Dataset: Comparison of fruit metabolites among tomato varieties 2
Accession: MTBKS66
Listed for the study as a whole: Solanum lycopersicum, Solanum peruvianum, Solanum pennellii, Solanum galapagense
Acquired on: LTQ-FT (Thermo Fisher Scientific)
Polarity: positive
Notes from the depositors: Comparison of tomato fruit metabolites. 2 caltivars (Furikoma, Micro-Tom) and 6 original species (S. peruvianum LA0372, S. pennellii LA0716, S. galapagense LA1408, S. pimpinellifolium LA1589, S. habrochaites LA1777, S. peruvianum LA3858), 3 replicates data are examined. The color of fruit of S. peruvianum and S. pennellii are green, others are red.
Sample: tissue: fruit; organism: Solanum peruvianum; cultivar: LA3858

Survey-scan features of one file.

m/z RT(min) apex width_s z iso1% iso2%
235.181 45.42 6.6e5 64 1 14 -
376.038 45.42 6.3e5 35 - - -
378.036 45.56 5.8e5 7 - - -
378.036 45.98 5.7e5 11 - - -
235.181 46.22 7.1e5 46 1 13 -
376.038 46.22 6.3e5 46 - - -
378.035 46.22 6.2e5 48 - - -
380.033 46.40 1.8e5 120 - - -
235.181 46.86 7.1e5 42 1 13 -
376.038 46.86 6.6e5 56 - - -
378.035 46.86 6.5e5 52 - - -
367.284 46.86 2.8e5 10 1 22 -
378.036 47.00 5.9e5 10 - - -
376.039 47.00 5.7e5 7 - - -
235.180 47.06 6.7e5 17 - - -
378.035 47.23 6.1e5 45 - - -
376.038 47.29 6.1e5 43 - - -
380.034 47.38 1.7e5 13 - - -
378.036 47.57 5.1e5 9 - - -
235.181 47.69 6.4e5 9 1 15 -
376.039 47.69 5.6e5 7 1 15 97
235.181 47.75 7.0e5 47 1 14 -
378.035 47.93 6.0e5 27 - - -
376.038 48.02 5.8e5 14 - - -
235.181 48.05 6.7e5 18 1 11 -
235.181 48.31 6.8e5 23 - - -
376.039 48.70 6.2e5 7 - - -
235.181 48.76 7.5e5 44 - - -
376.038 48.76 6.7e5 48 1 14 97
378.036 48.87 5.9e5 21 - - -
376.038 49.31 5.8e5 44 - - -
378.036 49.52 5.5e5 9 - - -
738.508 49.55 1.2e5 78 1 43 -
378.036 49.69 5.5e5 7 - - -
235.181 49.93 7.2e5 89 1 14 -
376.038 49.93 6.3e5 58 1 14 92
378.036 50.38 5.8e5 9 - - -
378.036 50.56 5.5e5 7 - - -
235.180 50.61 6.9e5 17 - - -
351.290 50.67 1.4e5 13 1 20 -
376.039 50.70 5.6e5 5 - - -
378.036 50.72 5.4e5 10 - - -
236.184 50.75 1.0e5 19 - - -
235.181 51.04 7.1e5 26 1 13 -
376.038 51.04 6.0e5 28 1 15 103
376.039 51.18 5.3e5 7 - - -
235.181 51.54 6.0e5 7 - - -
378.035 51.90 6.1e5 34 - - -
235.181 51.93 6.8e5 7 1 14 -
235.181 52.07 8.3e5 15 1 13 -
376.038 52.07 7.9e5 54 1 15 101
758.571 52.07 3.6e5 91 1 42 9
235.181 52.18 7.7e5 7 1 13 -
376.038 52.41 6.5e5 77 - - -
378.035 52.41 6.5e5 24 - - -
235.181 52.47 6.5e5 7 - - -
1124.686 52.55 1.4e5 210 1 33 -
235.181 52.61 6.4e5 7 1 15 -
378.035 52.72 5.9e5 21 1 15 -
1123.682 53.04 2.0e5 212 - - -
378.035 53.07 5.8e5 59 - - -
235.181 53.22 6.1e5 7 - - -
376.321 53.28 1.8e5 14 1 16 -
376.038 53.94 5.0e5 29 - - -
378.035 53.97 5.1e5 25 1 14 -
235.181 54.09 5.9e5 7 1 13 -
378.036 54.56 4.9e5 18 1 15 2
378.035 54.83 5.0e5 43 - - -
540.614 55.04 3.4e5 10 3 81 -
376.039 55.07 1.0e6 12 1 14 105
235.181 55.07 8.4e5 62 - - -
380.033 55.07 2.9e5 12 1 14 10
811.922 55.07 1.1e5 8 - - -
235.181 55.12 5.8e5 15 - - -
810.428 55.15 5.7e5 8 1 47 -
376.041 55.15 4.1e5 6 - - -
540.618 55.15 1.6e5 11 - - -
380.036 55.15 1.3e5 9 - - -
308.001 55.20 6.1e5 6 1 10 83
311.995 55.20 1.5e5 9 1 11 -
609.286 55.25 1.0e6 11 - - -
810.928 55.25 5.3e5 9 - - -
235.182 55.25 3.1e5 6 - - -
308.002 55.27 5.5e5 5 - - -
378.037 55.27 1.4e5 5 - - -
235.181 55.40 3.0e5 9 - - -
810.429 55.47 8.9e5 8 - - -
310.000 55.47 6.2e5 6 - - -
308.002 55.47 6.1e5 11 - - -
610.291 55.47 4.9e5 14 - - -
235.182 55.47 2.5e5 9 - - -
311.996 55.47 1.9e5 11 - - -
235.181 55.58 3.0e5 32 - - -
308.001 55.60 6.2e5 17 - - -
309.998 55.60 5.8e5 26 1 1 -
308.001 55.68 6.1e5 6 - - -
308.002 55.83 4.5e5 8 - - -
311.997 55.91 1.1e5 8 - - -
610.289 55.93 2.9e5 5 - - -
311.997 56.08 1.2e5 11 - - -
308.002 56.11 4.4e5 5 - - -
235.181 56.16 3.6e5 27 - - -
810.919 56.18 1.2e6 56 - - -
308.001 56.18 8.4e5 8 1 10 90
235.181 56.21 2.4e5 6 1 20 -
308.002 56.24 4.8e5 6 1 18 -
311.996 56.24 1.4e5 11 1 15 -
235.181 56.31 2.3e5 9 - - -
609.287 56.44 8.2e5 8 - - -
810.930 56.44 4.9e5 8 - - -
235.182 56.44 1.8e5 6 - - -
308.001 56.54 6.0e5 23 1 11 92
311.996 56.54 1.6e5 11 - - -
235.181 56.67 2.5e5 9 1 15 -
235.181 56.82 2.2e5 8 - - -
311.996 56.90 1.1e5 8 - - -
